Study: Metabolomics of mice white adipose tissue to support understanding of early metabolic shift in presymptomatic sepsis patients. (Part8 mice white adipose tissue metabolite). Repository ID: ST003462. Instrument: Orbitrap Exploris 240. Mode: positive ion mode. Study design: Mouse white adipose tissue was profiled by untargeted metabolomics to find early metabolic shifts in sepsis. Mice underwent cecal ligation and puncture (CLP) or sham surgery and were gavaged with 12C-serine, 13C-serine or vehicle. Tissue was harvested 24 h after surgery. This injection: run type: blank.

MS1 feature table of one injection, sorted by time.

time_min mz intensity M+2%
1.89 75.044 5.8e4 -
1.89 173.961 5.5e4 -
1.89 322.916 5.3e4 -
1.89 294.908 4.6e4 -
1.90 167.091 3.8e5 -
1.90 140.143 3.5e5 -
1.90 132.958 2.8e5 -
1.90 84.044 2.0e5 -
1.90 282.290 1.8e5 -
1.90 395.411 1.1e5 -
1.90 119.070 4.3e4 -
1.90 88.968 3.9e4 -
1.90 225.126 3.8e4 -
1.91 431.819 1.3e5 -
1.92 131.070 4.4e4 -
1.93 88.112 4.3e4 -
1.93 80.053 4.2e4 -
1.94 79.021 4.8e4 -
1.94 163.977 3.9e4 -
1.96 150.969 1.6e5 -
1.96 146.118 1.3e5 -
1.97 114.091 2.4e5 -
1.97 189.073 1.5e5 -
1.99 119.959 1.3e5 -
2.01 104.963 7.8e4 -
2.03 229.228 6.1e4 -
2.20 73.969 2.5e5 -
2.20 134.081 4.2e4 -
2.23 141.959 2.4e5 -
2.23 159.969 1.1e5 -
2.25 113.964 7.2e4 -
2.26 185.185 8.6e4 -
2.40 119.959 1.2e5 -
2.43 135.969 4.1e5 -
2.43 137.970 8.2e4 -
2.43 97.966 5.1e4 -
2.52 192.159 6.7e4 -
2.63 130.050 3.9e4 -
2.67 86.096 2.2e5 -
2.68 116.071 1.6e5 -
2.81 203.223 6.5e4 -
2.87 119.959 1.3e5 -
2.93 192.159 1.5e5 -
3.03 318.792 8.3e4 -
3.06 113.060 1.5e5 -
3.06 87.968 5.2e4 -
3.26 114.066 5.6e4 -
3.35 107.974 4.6e4 -
3.41 263.889 2.8e5 -
3.57 107.070 2.4e5 -
3.57 89.060 1.5e5 -
3.57 124.097 5.5e4 -
3.60 261.894 4.0e4 -
3.71 264.873 3.5e5 -
3.71 282.883 1.3e5 -
3.73 481.725 4.6e4 -
3.82 73.969 2.8e5 -
3.84 265.889 5.8e4 -
3.84 262.877 4.5e4 -
3.85 99.080 8.8e4 -
3.85 90.948 8.2e4 -
3.85 136.953 7.1e4 -
3.86 176.972 2.2e5 -
3.89 336.803 5.9e4 -
3.90 72.937 6.9e4 -
3.92 464.722 6.6e4 -
3.99 73.969 3.0e5 -
4.00 119.959 1.5e5 -
4.01 221.113 4.3e4 -
4.02 360.025 7.8e4 -
4.02 283.093 5.7e4 -
4.02 447.266 4.2e4 -
4.02 308.249 3.8e4 -
4.03 477.391 3.2e5 9
4.03 337.241 1.7e5 19
4.03 383.247 1.6e5 -
4.03 618.548 1.3e5 -
4.03 382.239 1.3e5 -
4.03 532.317 1.2e5 -
4.03 287.087 1.1e5 -
4.03 531.815 1.0e5 -
4.03 813.624 9.5e4 -
4.03 359.041 8.1e4 -
4.03 143.162 7.7e4 -
4.03 487.945 6.4e4 -
4.03 617.541 6.3e4 -
4.03 812.618 6.3e4 -
4.03 531.314 6.2e4 -
4.03 504.854 6.2e4 -
4.03 718.473 6.1e4 -
4.03 483.172 5.6e4 -
4.03 578.324 4.1e4 -
4.03 273.108 3.7e4 -
4.04 73.969 3.3e5 -
4.04 94.147 1.5e5 -
4.04 476.384 1.3e5 -
4.04 241.083 1.1e5 -
4.04 164.147 9.5e4 -
4.04 259.092 5.4e4 -
4.04 336.235 5.1e4 -
